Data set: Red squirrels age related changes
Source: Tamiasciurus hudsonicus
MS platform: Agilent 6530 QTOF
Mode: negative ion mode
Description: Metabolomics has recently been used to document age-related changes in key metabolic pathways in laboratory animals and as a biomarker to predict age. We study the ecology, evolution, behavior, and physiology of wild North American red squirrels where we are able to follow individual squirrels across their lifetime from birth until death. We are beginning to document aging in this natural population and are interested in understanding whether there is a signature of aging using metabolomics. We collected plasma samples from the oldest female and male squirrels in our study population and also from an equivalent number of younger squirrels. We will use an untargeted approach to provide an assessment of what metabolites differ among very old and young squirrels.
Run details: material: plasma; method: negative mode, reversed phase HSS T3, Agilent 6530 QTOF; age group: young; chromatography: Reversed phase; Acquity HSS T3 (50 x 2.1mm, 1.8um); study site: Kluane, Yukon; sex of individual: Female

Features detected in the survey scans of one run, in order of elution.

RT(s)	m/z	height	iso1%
1343	709.305	1.7e3	-
1343	686.278	1.4e3	-
1343	405.108	1.3e3	-
1344	373.167	7.3e3	20
1344	451.307	5.5e3	-
1344	173.927	4.3e3	-
1344	129.936	3.7e3	-
1344	241.217	2.7e3	-
1344	544.318	2.1e3	-
1344	146.924	1.9e3	-
1344	692.294	1.9e3	-
1344	770.309	1.6e3	-
1344	434.111	1.3e3	-
1344	159.947	1.3e3	-
1344	624.306	4.7e3	-
1344	639.281	2.7e3	-
1344	636.339	2.1e3	-
1344	842.524	2.1e3	61
1344	719.333	1.9e3	-
1345	652.293	7.7e3	42
1345	528.304	3.4e3	-
1345	465.308	3.0e3	-
1345	714.508	2.4e3	48
1346	468.336	1.4e3	43
1346	529.287	1.1e3	-
1346	399.276	6.1e3	-
1346	421.201	2.3e3	33
1347	395.187	7.6e3	27
1347	281.249	2.4e3	-
1347	957.596	3.2e3	49
1347	578.219	2.1e3	43
1348	638.278	5.1e3	-
1348	832.517	2.4e3	46
1348	696.305	2.4e3	-
1348	714.277	1.9e3	33
1348	702.320	6.4e3	35
1348	624.307	5.5e3	33
1348	467.336	4.0e3	28
1348	339.215	3.2e3	-
1348	792.574	2.3e3	-
1348	770.310	2.0e3	-
1348	382.266	1.4e3	-
1348	536.254	1.3e3	-
1349	297.244	2.5e3	-
1349	303.232	2.2e3	-
1349	692.295	2.1e3	47
1349	356.130	5.4e3	-
1349	400.157	4.4e3	35
1349	748.549	4.3e3	41
1349	346.101	3.6e3	-
1349	134.893	3.0e3	-
1349	530.308	2.4e3	-
1349	365.108	2.4e3	-
1349	357.144	2.0e3	-
1349	344.280	1.6e3	-
1349	457.287	1.5e3	-
1349	816.534	1.5e3	-
1349	520.273	1.4e3	-
1349	514.307	1.3e3	-
1350	327.128	5.4e3	-
1350	582.357	4.8e3	-
1350	273.208	4.7e3	26
1350	375.134	4.5e3	22
1350	559.475	3.9e3	45
1350	538.333	2.7e3	-
1350	477.390	2.7e3	-
1350	606.332	2.4e3	-
1350	608.327	2.3e3	-
1350	328.135	1.9e3	-
1350	539.340	1.7e3	-
1350	431.173	1.5e3	-
1350	739.542	1.4e3	-
1350	596.338	1.3e3	-
1350	348.100	1.3e3	-
1350	275.173	1.2e3	-
1350	347.108	1.2e3	-
1350	573.491	4.9e3	41
1350	736.550	4.5e3	45
1350	353.202	2.8e3	-
1350	342.149	1.5e3	-
1350	597.328	1.2e3	-
1350	379.153	1.2e3	-
1351	439.342	6.8e3	32
1351	581.479	6.6e3	-
1351	690.321	5.1e3	43
1351	640.293	5.0e3	41
1351	423.277	3.5e3	-
1351	528.310	3.0e3	42
1351	627.284	2.2e3	37
1351	368.255	2.1e3	-
1351	814.528	1.7e3	59
1351	987.643	1.5e3	-
1351	945.632	1.5e3	-
1351	690.325	6.5e3	34
1351	612.306	6.2e3	-
1351	494.326	5.1e3	35
1351	415.284	5.0e3	28
1351	850.618	2.7e3	39
1351	684.313	2.5e3	-
1351	975.647	2.5e3	69
1351	614.304	2.2e3	-
1351	820.518	2.1e3	47
1351	613.318	2.0e3	-
1351	758.311	2.0e3	41
1351	313.170	1.5e3	-
1351	225.061	1.2e3	-
1351	682.291	1.1e3	-
1352	363.249	2.4e3	-
1352	680.297	2.0e3	-
1352	421.283	1.3e3	-
1352	534.285	1.3e3	-
1352	301.218	6.8e3	23
1352	413.334	1.8e3	-
1352	403.308	1.7e3	-
1352	489.311	1.6e3	29
1353	283.192	2.5e3	-
1353	468.337	2.5e3	-
1353	192.929	1.6e3	-
1353	384.260	1.2e3	-
1353	786.560	1.2e3	56
1353	516.322	3.9e3	38
1353	650.324	3.2e3	37
1353	728.338	3.0e3	-
1353	664.295	2.1e3	48
1353	678.310	2.0e3	45
1353	136.892	1.9e3	-
1353	858.528	1.6e3	69
1353	459.309	1.3e3	-
1353	796.326	1.2e3	48
1353	718.307	1.2e3	-
1354	438.300	7.0e3	-
1354	345.204	6.9e3	22
1354	337.153	5.6e3	18
1354	450.171	4.4e3	38
1354	623.506	4.1e3	47
1354	721.371	3.7e3	-
1354	406.145	2.9e3	-
1354	439.321	2.9e3	-
1354	722.365	2.4e3	35
1354	953.540	1.9e3	-
1354	117.929	1.8e3	-
1354	132.942	1.8e3	-
1354	396.119	1.8e3	-
1354	379.157	1.6e3	-
1354	215.032	1.4e3	-
1354	335.181	1.3e3	-
1354	380.272	1.2e3	-
1354	609.491	3.2e3	49
1354	425.150	3.0e3	31
1354	174.956	3.0e3	-
1354	377.144	2.1e3	-
1354	464.157	1.6e3	-
1354	413.195	1.5e3	-
1354	929.540	1.3e3	-
1355	265.217	2.4e3	-
1355	449.323	2.1e3	40
1355	163.898	2.0e3	-
1355	550.351	1.6e3	-
1355	888.561	1.5e3	-
1355	491.357	1.3e3	-
1355	698.623	1.3e3	-
1356	119.908	1.9e3	-
1356	800.580	1.8e3	60
1356	704.337	7.7e3	36
1356	626.322	6.5e3	31
1356	379.273	4.8e3	33
1356	694.310	2.3e3	-
1356	772.326	2.2e3	42
1356	698.323	2.2e3	-
1356	134.864	2.0e3	-
1356	835.536	1.9e3	46
1356	716.302	1.7e3	-
1356	766.307	1.6e3	-
1356	231.932	1.4e3	-
1356	762.295	1.3e3	-
1357	654.310	5.9e3	48
1357	508.341	5.4e3	30
1357	297.243	2.7e3	-
1357	173.925	2.5e3	-
1357	985.663	2.2e3	64
1357	469.268	1.3e3	-
1357	426.172	3.7e3	-
1357	599.508	3.5e3	56
1357	585.491	2.6e3	46
1357	382.147	2.4e3	-
1357	776.580	2.3e3	48
1357	548.300	2.3e3	-
1357	834.533	2.1e3	-
1357	440.151	1.5e3	-
1357	648.358	1.2e3	-
1357	599.322	1.2e3	-
1358	721.376	1.9e3	-
1358	745.577	1.4e3	-
1358	936.668	1.4e3	-
1358	403.147	1.2e3	-
1358	483.303	1.1e3	-
1358	321.195	5.3e3	-
1358	682.391	3.5e3	53
1358	299.230	2.3e3	-
1358	398.210	1.8e3	-
